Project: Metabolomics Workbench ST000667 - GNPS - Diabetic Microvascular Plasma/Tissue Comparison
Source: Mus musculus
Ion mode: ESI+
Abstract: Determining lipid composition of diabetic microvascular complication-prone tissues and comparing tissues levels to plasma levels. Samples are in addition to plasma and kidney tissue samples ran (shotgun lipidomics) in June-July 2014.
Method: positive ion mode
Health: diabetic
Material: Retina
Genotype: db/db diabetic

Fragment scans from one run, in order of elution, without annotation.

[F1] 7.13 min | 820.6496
184.0734 13
762.5964 100
820.6461 16

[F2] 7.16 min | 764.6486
125.0002 3
184.0739 100
185.0768 35
186.0778 14
762.1564 7

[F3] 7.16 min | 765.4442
86.0974 3
125.0002 5
184.0730 100
185.0766 35
186.0770 24
187.0820 2
580.5343 5
763.1500 2

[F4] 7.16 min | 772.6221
184.0735 35
629.5473 9
630.5500 20
631.5534 100
754.6113 4
762.5933 10
762.6224 3
763.5979 35
764.6014 26
765.6121 6

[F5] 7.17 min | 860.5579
225.1036 3
576.2968 7
677.5375 25
800.5407 13
800.5688 7
801.4790 3
801.5260 4
801.5548 13
802.5970 3
860.5611 100

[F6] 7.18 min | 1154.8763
602.5649 39
603.5179 31
603.5835 21
610.5903 100
762.5958 88
776.5779 16
784.5727 23
784.5930 36
788.6038 17
789.6068 25

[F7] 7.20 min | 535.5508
252.2686 10
253.2712 8
264.2678 100
265.2711 99
270.2789 2
282.2783 12
283.2813 13
505.5156 7
517.5151 21

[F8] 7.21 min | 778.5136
385.2730 29
386.2764 50
387.2791 33
389.3039 10
390.2766 4
392.2913 16
393.2953 23
394.2970 12
636.5421 5
637.5518 100

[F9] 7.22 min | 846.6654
184.0729 12
788.6133 100
846.6673 12

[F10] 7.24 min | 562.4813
159.0781 9
173.0934 4
201.0901 25
215.1460 2
471.3748 5
517.4604 100
527.4419 91
545.4612 10
562.4815 28

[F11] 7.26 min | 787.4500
184.0725 100
185.0750 17
762.5798 6
762.6049 5
763.5876 10
768.6508 4
784.5660 4
784.5927 5
785.5684 7
785.5895 4

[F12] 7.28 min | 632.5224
187.1429 6
201.1603 8
267.2166 8
285.2251 22
313.2731 100
359.2638 17
597.4796 24
615.4912 34
615.5286 6
632.5246 83

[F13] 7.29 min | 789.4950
125.0008 3
184.0742 100
185.0770 19
787.0812 5

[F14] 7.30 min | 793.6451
184.0744 24
185.0775 8
186.0783 6
187.0779 3
607.5791 3
638.5607 5
651.5280 6
652.5380 100
735.5688 13
789.6112 11

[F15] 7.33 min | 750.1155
59.0621 4
59.0653 6
578.6640 4
580.5358 100
606.5507 18
606.5717 7
607.5314 7
607.5667 19
608.5387 13
608.5671 95

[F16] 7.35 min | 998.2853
281.0491 5
341.0179 11
355.0690 20
371.1003 31
429.0890 18
445.1196 9
503.1124 15
804.6426 3
963.2369 7
998.2891 100

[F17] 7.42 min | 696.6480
195.1716 2
311.2926 27
451.3375 3
502.4694 2
581.5370 24
581.5615 2
696.6490 100

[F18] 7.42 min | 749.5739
184.0717 6
605.5453 18
606.5497 16
607.5529 18
608.5562 83
749.5749 100

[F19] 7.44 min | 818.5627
164.0074 1
184.0740 2
195.0357 2
253.0884 6
633.5835 3
655.5615 3
677.5474 13
760.5792 13
775.5258 7
818.5595 100

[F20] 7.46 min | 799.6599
184.0728 19
217.0190 5
411.0404 5
605.5859 3
656.5674 6
657.5699 4
658.5760 13
740.5220 3
756.4987 3
799.6638 100

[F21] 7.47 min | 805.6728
184.0735 26
392.2918 3
393.2949 2
413.3041 6
414.3068 6
606.5444 1
664.5715 4
747.5661 1
747.6048 2
805.6736 100

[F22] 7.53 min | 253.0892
59.0634 36
88.9379 3
114.9511 3
116.9683 76
134.9785 6
152.9908 3
195.0364 100
253.0903 10

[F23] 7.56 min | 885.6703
690.5139 3
691.5242 9
700.5245 4
765.4716 9
798.5154 6
825.4661 5
825.5155 10
825.5768 8
827.6381 4
885.6701 100

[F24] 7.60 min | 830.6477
631.5689 9
636.5576 5
748.5185 24
770.5923 4
770.6080 4
772.5656 7
772.6100 6
772.6323 18
806.6440 12
830.6425 100

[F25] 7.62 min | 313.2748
57.0726 5
59.0649 4
65.0425 6
91.0554 48
119.1214 3
149.0234 62
205.0830 13
222.1173 3
226.9888 5
313.2723 100

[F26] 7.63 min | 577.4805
59.0633 9
195.0392 3
517.4410 6
517.4620 18
517.4843 9
577.4731 100

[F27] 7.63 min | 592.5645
250.2525 6
262.2521 62
280.2630 9
312.3257 2
534.3505 2
544.5423 2
556.5419 8
574.5522 100
592.5610 18

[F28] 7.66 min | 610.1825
221.0833 9
266.9987 11
281.0495 7
285.0096 3
299.0618 3
326.9621 3
355.0690 57
400.9861 8
415.0347 5
610.1812 100

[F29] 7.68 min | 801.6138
59.0637 33
139.1207 36
184.0773 100
605.5590 22
753.5372 25
790.6047 26
790.6358 92
791.6426 17
792.6713 34
801.6031 60

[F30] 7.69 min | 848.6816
184.0736 11
790.6299 100
848.6775 21

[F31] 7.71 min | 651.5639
59.0623 42
253.0859 3
575.5530 9
651.5723 100

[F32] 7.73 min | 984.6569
184.0735 8
790.6276 100
790.6862 7
816.6299 5
826.5814 3
924.5071 5
924.5430 3
925.6567 4
940.5060 3
984.6515 19

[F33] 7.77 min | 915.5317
59.0625 3
195.0348 11
253.0876 31
721.5040 100
857.4477 3
857.4951 4
915.5192 9

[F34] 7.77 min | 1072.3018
281.0471 4
355.0702 20
371.0991 23
429.0763 4
429.0882 10
445.1132 15
503.1206 4
1014.7026 6
1037.2742 14
1072.3071 100

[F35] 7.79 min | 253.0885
59.0635 35
88.9372 3
114.9543 3
116.9682 70
134.9786 5
195.0359 100
253.0906 14

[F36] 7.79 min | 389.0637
116.9683 36
134.9782 4
152.9877 2
195.0366 100
329.0076 2
371.0523 17
389.0632 6

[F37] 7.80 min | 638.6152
59.0627 13
264.2684 7
314.2811 11
315.2837 5
489.4091 5
562.5525 9
603.5241 32
620.5908 14
621.5394 18
638.6158 100

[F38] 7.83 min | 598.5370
265.2479 5
299.2559 22
311.2563 13
313.2758 25
325.2576 4
325.2791 14
327.2888 26
339.2828 9
514.4782 9
563.4984 100

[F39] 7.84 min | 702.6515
59.0625 39
60.0593 2
60.0647 1
60.9204 3
155.0119 6
339.2782 8
604.5291 19
702.6531 100

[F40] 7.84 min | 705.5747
59.0610 3
217.0249 4
313.2742 13
314.2838 2
569.4474 3
705.5673 100

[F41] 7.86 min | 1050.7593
184.0725 7
992.7000 100
1018.7172 19
1050.7478 22

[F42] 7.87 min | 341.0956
152.0611 7
161.8552 3
165.0688 6
219.8828 4
228.0894 3
229.0437 9
259.0620 29
259.0793 12
265.0680 8
341.0927 100

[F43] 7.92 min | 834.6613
184.0728 100
185.0767 11
832.0272 3

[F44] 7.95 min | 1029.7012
184.0739 8
835.7045 5
857.6381 9
971.7368 4
981.6218 13
1016.7071 5
1018.7195 100
1019.7266 5
1020.7297 5
1029.7073 11

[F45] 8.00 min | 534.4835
107.0512 29
149.0581 60
167.0707 53
219.1762 27
397.0335 14
397.0494 14
405.3372 100
461.3991 77
517.4614 21
534.4845 24

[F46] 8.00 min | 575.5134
59.0634 100

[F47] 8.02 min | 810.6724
217.0180 11
264.2666 11
417.3389 11
418.3391 16
419.3355 9
616.5637 100
630.6061 8
630.6335 11
792.6620 35
806.6341 9

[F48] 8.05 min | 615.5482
313.2611 21
314.2761 28
315.2808 19
340.2910 14
341.2913 35
342.3166 18
579.5093 24
580.5251 100
580.5438 18
580.5732 24

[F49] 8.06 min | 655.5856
59.0628 33
60.0663 2
655.5820 100

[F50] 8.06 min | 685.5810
59.0642 24
59.0731 6
221.0862 8
360.0230 10
430.0860 33
617.5189 33
625.2957 20
685.5749 100

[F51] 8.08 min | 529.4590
217.0201 9
217.1554 5
219.1800 5
335.1105 6
335.1196 6
335.1377 6
469.0867 7
485.2078 9
487.4424 12
529.4581 100

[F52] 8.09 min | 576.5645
133.0850 1
264.2673 32
282.2876 8
292.3016 4
496.4277 5
558.5594 7
576.5703 100

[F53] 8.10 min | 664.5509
288.2403 17
341.3051 61
342.3078 100
343.3119 57
362.2754 22
363.2787 17
473.3959 16
529.4589 34
629.5361 33
647.5515 64

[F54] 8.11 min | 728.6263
59.0645 67
59.0738 34
195.0381 45
455.3841 51
643.5378 45
663.4216 67
666.5049 81
668.5132 34
693.5923 100
711.5969 91

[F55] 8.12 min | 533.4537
57.0747 8
59.0627 3
179.1068 20
245.0303 5
263.1648 12
441.9802 5
449.4066 7
533.4564 100

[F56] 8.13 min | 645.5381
189.1645 1
203.1801 3
259.2377 2
269.2260 5
287.2366 13
341.3048 19
361.2733 6
362.2793 2
627.5353 5
645.5407 100

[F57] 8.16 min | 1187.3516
59.0602 38
217.0172 22
341.3094 14
540.5294 87
645.5433 38
662.5829 77
667.5510 39
668.5395 96
1124.3995 100

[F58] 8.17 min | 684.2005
207.0328 2
221.0857 5
266.9991 2
281.0509 3
341.0182 19
355.0714 12
359.0274 3
400.9835 3
429.0877 28
684.2012 100

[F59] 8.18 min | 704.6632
59.0635 24
60.0651 1
262.2511 1
313.2722 1
628.6022 5
646.5986 1
646.6261 1
702.3983 1
704.6620 100

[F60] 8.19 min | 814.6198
184.0729 11
195.0353 57
469.3761 7
627.5224 8
629.5366 31
629.5670 10
673.5208 9
732.4938 8
763.5100 8
814.6208 100

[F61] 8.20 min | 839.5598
195.0355 100
645.6097 35
654.5462 44
655.6179 27
656.6145 51
779.6088 55
780.5934 38
780.6229 54
837.6751 29
839.5563 67

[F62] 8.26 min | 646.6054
250.2535 3
262.2530 36
280.2653 6
507.4832 3
610.5917 7
628.5989 100

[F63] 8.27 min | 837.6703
421.2879 1
601.5741 1
614.6248 1
643.6078 4
651.5276 2
652.5363 30
654.6147 10
696.4916 2
778.6026 18
837.6770 100

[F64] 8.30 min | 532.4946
107.0504 44
149.0633 40
150.0621 25
168.0741 25
184.0720 100
419.3597 22
420.3388 22
420.3586 41
420.3796 17
476.4147 61

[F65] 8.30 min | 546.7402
149.0603 3
219.1711 12
261.1462 26
275.1667 9
487.4532 24
488.4049 24
529.3563 6
529.4517 100

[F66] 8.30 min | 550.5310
107.0504 15
149.0604 33
150.0642 21
167.0706 14
168.0740 12
420.3546 45
421.3563 76
476.4158 34
477.4194 100
533.4817 20

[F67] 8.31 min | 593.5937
59.0625 3
195.0382 4
309.3247 14
310.3100 31
310.3314 3
327.3290 2
327.3380 13
327.3519 2
593.5925 100

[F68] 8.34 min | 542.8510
367.1937 100
491.2654 2
535.3783 29
542.8558 60

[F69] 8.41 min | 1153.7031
758.5036 2
759.5093 4
885.6662 4
1009.6566 5
1068.7327 39
1069.7422 1
1070.7412 1
1071.7426 5
1109.7291 17
1153.7128 100

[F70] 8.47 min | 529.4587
147.0441 16
165.0547 28
203.1072 13
221.1173 30
259.1693 35
277.1790 7
335.1232 2
473.3968 15
527.7794 1
529.4579 100

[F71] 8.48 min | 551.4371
59.0643 1
195.0353 3
238.9896 1
297.0503 1
357.1036 1
371.0487 3
471.3671 2
551.4435 100

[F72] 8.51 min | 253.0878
59.0633 38
88.9378 3
114.9530 3
116.9685 70
134.9789 6
152.9879 2
195.0357 100
253.0888 13

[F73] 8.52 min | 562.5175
107.0492 22
121.0620 12
149.0574 37
167.0726 35
433.3614 100
489.4243 87
489.4430 23
532.3705 11
545.4873 20
562.5142 77

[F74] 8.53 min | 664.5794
289.2515 7
341.3085 60
549.4679 12
607.3763 10
629.5204 8
629.5439 11
645.5951 8
646.6068 8
647.5476 62
664.5885 100

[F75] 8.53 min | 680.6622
59.0632 14
264.2713 1
439.1917 1
495.2691 5
551.3260 5
604.6028 5
607.3912 7
663.4501 20
678.4676 1
680.6635 100

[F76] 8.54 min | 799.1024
217.0183 58
393.0323 2
411.0477 100
587.0585 2
587.0750 3
605.0740 34

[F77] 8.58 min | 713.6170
59.0627 28
440.3541 8
519.3353 3
519.4868 31
713.6188 100

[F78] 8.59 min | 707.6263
59.0625 100
184.0784 6
631.6234 27
649.6265 27
705.3782 3
707.6229 90

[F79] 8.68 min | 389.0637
116.9687 31
134.9784 5
152.9887 2
195.0362 100
371.0531 19
389.0633 8

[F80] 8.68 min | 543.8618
86.1001 3
231.0697 4
367.1935 100
537.3665 4
537.3959 29
543.8600 71

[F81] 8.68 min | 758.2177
221.0858 4
281.0500 14
299.0641 4
341.0180 7
355.0684 6
359.0276 3
415.0337 6
429.0923 9
503.1078 11
758.2195 100

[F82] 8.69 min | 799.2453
59.0635 10
217.0176 61
393.0339 4
411.0468 100
587.0574 5
605.0745 35
799.2480 92

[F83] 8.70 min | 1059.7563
184.0745 5
1000.7546 2
1000.7799 4
1001.7720 100
1011.6833 3
1022.7545 7
1048.7695 32

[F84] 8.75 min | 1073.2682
184.0742 17
889.6940 74
1013.6460 12
1013.6841 43
1047.7483 16
1048.7660 94
1049.7728 86
1070.7518 100
1071.7424 49
1073.2709 45

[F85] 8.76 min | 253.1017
59.0632 37
88.9380 4
114.9528 4
116.9681 76
134.9793 7
152.9882 3
195.0363 100

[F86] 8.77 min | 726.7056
59.0625 10
453.3500 2
611.5310 2
628.5273 7
650.6371 5
650.6683 2
668.6118 3
668.6586 3
685.4386 10
726.7049 100

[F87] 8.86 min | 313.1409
91.0549 95
105.0269 10
144.9827 8
149.0247 100
187.0329 8
205.0829 29
226.9873 26
239.0712 5
269.0401 12
313.1412 21

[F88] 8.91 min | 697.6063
59.0632 16
195.0361 2
503.2854 1
559.4223 1
577.5048 2
580.5324 1
582.5182 1
582.5428 5
599.4907 5
697.6121 100

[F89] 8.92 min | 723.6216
59.0635 17
323.2245 4
335.2290 5
454.2137 3
529.5110 3
580.3763 4
663.4408 5
663.5008 7
706.5012 100
723.6229 88

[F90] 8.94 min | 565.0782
116.9685 3
195.0357 23
268.9517 4
295.0023 3
310.9986 8
329.0086 16
353.0463 2
371.0526 100
565.0823 13

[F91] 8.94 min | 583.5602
116.9681 16
139.1490 2
195.0359 100
313.2658 3
329.0058 6
371.0526 63
389.0641 29
565.0856 11
565.5453 3
583.5578 9

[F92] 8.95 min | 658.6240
59.0636 4
264.2656 3
264.2762 2
282.2800 2
292.3003 8
459.2638 4
585.5275 3
585.5509 6
641.4240 13
658.6306 100

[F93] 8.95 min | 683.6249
59.0626 15
383.3145 6
384.3058 3
384.3315 5
409.3222 2
410.3348 4
578.5209 14
665.6005 3
665.6656 8
683.6202 100

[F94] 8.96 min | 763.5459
59.0635 7
184.0702 8
195.0433 3
763.5472 100

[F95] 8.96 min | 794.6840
155.1089 8
493.3891 49
495.3900 42
521.4119 43
535.4368 22
605.5596 23
653.5345 49
653.5546 12
736.5693 94
794.6920 100

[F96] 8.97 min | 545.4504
175.0730 4
205.1531 4
219.1069 13
247.1688 11
275.1562 5
293.1646 2
293.1779 5
424.9730 6
427.0033 2
545.4525 100

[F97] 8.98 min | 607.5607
195.0328 1
217.0162 8
413.2579 16
413.2826 6
530.4647 5
607.5577 100

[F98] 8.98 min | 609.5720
59.0615 14
217.0143 18
253.0847 5
415.2045 12
415.2193 70
527.2499 28
591.6345 58
609.5723 100

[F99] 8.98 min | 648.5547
161.0961 23
203.1069 26
217.1569 6
221.1156 11
259.1661 6
473.3950 33
529.4594 100
545.4524 28
546.4601 6
648.5549 40

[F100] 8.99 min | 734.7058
59.0626 15
125.0065 5
184.0744 98
540.4152 2
734.7124 100

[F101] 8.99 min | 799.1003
217.0179 61
393.0302 3
411.0446 100
587.0523 2
605.0720 30
799.0977 24

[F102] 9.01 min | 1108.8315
474.2670 5
760.5152 5
786.5374 5
967.6866 3
1026.7384 3
1026.7783 13
1046.7450 4
1050.7782 100
1064.7659 7
1064.7938 5

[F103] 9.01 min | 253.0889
59.0636 41
88.9388 4
114.9517 3
116.9687 76
134.9790 6
152.9882 3
195.0370 100
253.0914 12

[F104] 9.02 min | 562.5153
121.0674 28
163.0737 22
181.0876 9
219.1006 19
233.1635 8
275.1631 34
433.3645 100
489.4288 17
506.4326 5
545.4525 52

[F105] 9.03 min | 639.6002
59.0623 12
195.0388 4
339.2867 2
444.9932 3
524.4860 4
532.4542 4
581.3301 3
581.6609 2
604.5433 11
639.6017 100

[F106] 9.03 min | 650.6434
162.1049 4
264.2678 33
282.2750 7
474.3889 5
531.4673 18
546.4550 5
547.4677 5
614.6140 4
632.6285 100
650.6403 25

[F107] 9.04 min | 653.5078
243.1295 5
263.2031 4
348.3029 18
433.3747 16
511.3599 16
511.3777 18
567.4412 5
585.4399 8
618.5986 7
653.5094 100

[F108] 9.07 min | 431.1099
116.9680 19
134.9795 4
152.9910 3
195.0360 77
237.0828 100
431.1077 8

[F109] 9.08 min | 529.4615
161.0976 7
195.0412 5
217.0211 17
335.1226 74
335.2172 28
448.9812 8
487.0783 6
495.7224 6
497.2837 12
529.4675 100

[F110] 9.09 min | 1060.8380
184.0731 5
1002.7838 100
1060.8350 24

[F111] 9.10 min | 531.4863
123.1160 6
143.1183 3
195.0359 5
237.0801 10
295.1385 4
337.1447 4
471.2117 5
473.1262 2
494.9442 6
531.4877 100

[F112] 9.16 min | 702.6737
59.0633 100
89.0620 10
364.3455 38
365.3486 20
429.0822 12
628.5989 26
629.6090 96
642.3263 71
684.6771 18

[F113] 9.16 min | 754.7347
59.0641 8
399.3333 3
455.3513 4
560.5259 3
577.5135 7
678.6800 5
695.4649 2
696.6628 8
719.5948 13
754.7367 100

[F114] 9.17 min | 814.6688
197.0822 8
495.4337 4
523.4692 5
629.5458 19
673.5107 10
673.5380 4
745.4784 4
745.5064 7
779.5452 8
814.6765 100

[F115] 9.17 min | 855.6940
59.0631 7
195.0399 7
217.0140 2
217.0227 1
237.0852 2
660.6260 3
661.5169 4
661.5623 12
838.6754 3
855.6955 100

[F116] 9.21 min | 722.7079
59.0639 16
451.3745 5
465.3920 6
607.5535 7
646.6425 5
687.6833 5
704.6902 10
705.4928 7
705.5814 8
722.7114 100

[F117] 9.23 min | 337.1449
59.0638 38
128.9538 8
143.1189 22
201.0475 19
216.9494 21
254.9856 9
256.9614 3
274.9655 6
279.0962 100
337.1413 72

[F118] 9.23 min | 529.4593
161.0992 8
217.0142 11
217.1585 7
219.1784 4
235.1706 21
335.1234 25
335.2141 11
473.2130 4
487.4486 5
529.4581 100
